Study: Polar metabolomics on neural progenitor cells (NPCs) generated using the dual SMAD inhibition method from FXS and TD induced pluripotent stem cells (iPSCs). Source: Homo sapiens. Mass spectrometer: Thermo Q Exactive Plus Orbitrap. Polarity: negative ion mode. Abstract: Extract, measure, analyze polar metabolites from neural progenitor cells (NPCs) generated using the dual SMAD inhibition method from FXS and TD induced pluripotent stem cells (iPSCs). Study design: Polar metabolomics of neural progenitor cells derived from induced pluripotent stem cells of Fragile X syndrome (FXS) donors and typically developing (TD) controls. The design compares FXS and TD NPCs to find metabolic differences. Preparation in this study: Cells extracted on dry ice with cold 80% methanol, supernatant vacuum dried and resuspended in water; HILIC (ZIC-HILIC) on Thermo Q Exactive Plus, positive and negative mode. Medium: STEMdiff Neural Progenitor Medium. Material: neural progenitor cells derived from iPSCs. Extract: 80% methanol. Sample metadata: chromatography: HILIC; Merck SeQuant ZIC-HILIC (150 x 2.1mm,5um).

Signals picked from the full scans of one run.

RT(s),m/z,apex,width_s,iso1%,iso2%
637,91.029,3.7e6,24,-,-
640,254.991,1.7e6,13,-,-
642,166.974,2.3e6,10,-,-
646,611.145,2.0e7,10,26,10
646,633.128,1.4e6,10,23,10
647,305.069,2.6e6,10,25,-
650,247.057,3.7e6,9,8,2
652,96.959,2.5e7,6,-,-
655,106.040,1.9e7,14,-,-
655,174.937,1.6e6,9,-,-
656,96.959,2.8e7,7,-,-
656,194.927,5.7e6,9,-,-
659,482.962,6.5e6,13,10,3
660,106.040,1.7e7,9,-,-
660,91.029,2.8e6,7,-,-
663,191.019,6.6e7,17,7,1
663,111.007,6.0e6,17,-,-
663,173.008,4.4e6,11,6,-
663,129.018,2.6e6,10,4,-
663,294.994,1.5e6,20,6,3
668,338.989,1.1e7,14,7,3
669,106.040,2.9e7,4,-,-
669,107.035,1.3e7,13,5,-
669,83.024,6.0e6,12,-,-
669,145.051,5.9e6,12,7,-
669,91.029,4.3e6,13,-,-
669,122.035,3.7e6,13,6,-
669,131.035,3.6e6,12,6,24
669,136.050,3.2e6,12,6,-
669,134.035,2.9e6,13,6,-
669,163.062,2.8e6,17,7,-
669,118.040,2.3e6,13,7,-
669,133.051,2.3e6,13,-,-
669,130.040,2.1e6,13,7,10
669,107.024,1.9e6,12,-,-
669,110.035,1.6e6,12,-,-
669,108.019,1.6e6,12,-,-
669,147.067,1.6e6,17,8,-
669,81.044,1.5e6,20,-,-
669,149.046,1.5e6,12,-,-
669,189.077,1.3e6,13,-,-
673,96.959,1.5e6,29,-,-
680,78.958,2.4e6,9,-,-
682,91.029,2.9e6,9,-,-
683,304.079,1.8e6,10,9,-
688,106.040,1.8e7,10,-,-
689,78.958,2.3e6,10,-,-
692,91.029,3.1e6,40,-,-
695,422.088,2.2e6,9,16,4
725,106.040,1.4e7,9,-,-
743,106.040,1.6e7,20,-,-
755,342.044,2.7e6,14,-,-
756,320.062,7.3e7,12,12,2
756,302.052,3.0e7,12,12,2
757,107.035,1.6e7,13,5,-
757,132.056,7.7e6,14,8,2
757,145.051,7.4e6,13,7,5
757,83.024,7.4e6,14,3,-
757,91.029,5.1e6,16,-,-
757,148.051,4.8e6,13,7,-
757,122.035,4.7e6,13,5,-
757,131.035,4.5e6,13,6,28
757,136.050,4.1e6,13,-,-
757,134.035,3.9e6,10,7,-
757,163.062,3.9e6,13,-,-
757,92.024,3.3e6,14,-,-
757,120.055,3.0e6,13,8,5
757,105.045,2.9e6,10,6,69
757,157.051,2.9e6,13,-,-
757,159.067,2.7e6,13,7,-
757,133.051,2.7e6,13,7,-
757,130.040,2.7e6,13,7,10
757,171.067,2.6e6,14,12,-
757,150.066,2.5e6,13,6,-
757,107.024,2.5e6,13,-,-
757,175.062,2.4e6,13,-,-
757,110.023,2.3e6,14,6,-
757,124.050,2.1e6,16,-,-
757,147.067,2.1e6,13,-,-
757,108.019,1.9e6,14,-,-
757,93.008,1.9e6,13,-,-
757,159.526,1.9e6,11,14,-
757,162.066,1.9e6,14,10,-
757,186.078,1.9e6,14,9,-
757,189.077,1.8e6,14,-,-
757,110.035,1.8e6,14,-,-
757,90.008,1.8e6,11,-,-
757,172.062,1.7e6,11,-,-
757,149.046,1.7e6,13,-,-
757,161.046,1.6e6,13,-,-
757,216.051,1.5e6,11,10,-
757,177.077,1.5e6,13,-,-
757,125.034,1.5e6,16,-,-
757,187.062,1.5e6,13,-,-
757,173.046,1.5e6,11,-,-
757,202.073,1.4e6,13,-,-
757,160.051,1.4e6,14,-,-
757,119.024,1.3e6,13,-,-
757,240.051,6.0e6,12,10,1
757,663.116,1.9e6,9,25,5
758,89.023,2.9e6,11,-,-
768,96.968,2.6e6,39,-,-
768,145.097,1.7e6,36,-,-
774,172.957,2.0e6,13,-,-
778,94.979,6.7e6,349,-,-
784,195.086,1.4e6,29,8,-
786,173.103,1.4e7,24,-,-
788,131.081,2.7e6,24,6,-
791,172.957,3.7e6,40,-,-
793,134.035,3.2e6,49,-,-
793,89.023,2.9e6,155,-,-
793,121.028,1.8e6,250,-,-
810,106.040,2.2e7,20,-,-
810,107.035,1.2e7,53,-,-
836,106.040,2.1e7,6,-,-
846,106.040,2.0e7,10,-,-
852,106.040,2.6e7,7,-,-
852,83.024,7.4e6,65,4,-
852,136.050,3.7e6,73,-,-
852,92.024,3.2e6,78,4,-
852,82.040,1.5e6,125,-,-
860,120.055,2.5e6,163,-,-
860,105.045,2.3e6,147,7,-
860,147.067,1.8e6,115,-,-
862,107.035,1.3e7,36,-,-
867,106.040,3.1e7,7,-,-
867,107.035,1.3e7,4,-,-
867,91.029,4.9e6,185,-,-
867,122.035,4.6e6,64,-,-
867,148.051,4.4e6,159,-,-
876,136.050,3.0e6,30,-,-
882,106.040,2.2e7,22,-,-
911,136.050,2.9e6,13,-,-
912,106.040,1.9e7,12,-,-
928,106.040,1.6e7,7,-,-
932,89.023,2.1e6,30,-,-
938,106.040,2.4e7,12,-,-
938,105.045,2.1e6,26,-,-
950,106.040,2.1e7,16,-,-
950,122.035,4.0e6,25,-,-
964,122.035,4.4e6,30,-,-
966,106.040,2.4e7,20,-,-
966,107.035,1.2e7,87,-,-
986,94.003,1.4e6,27,-,-
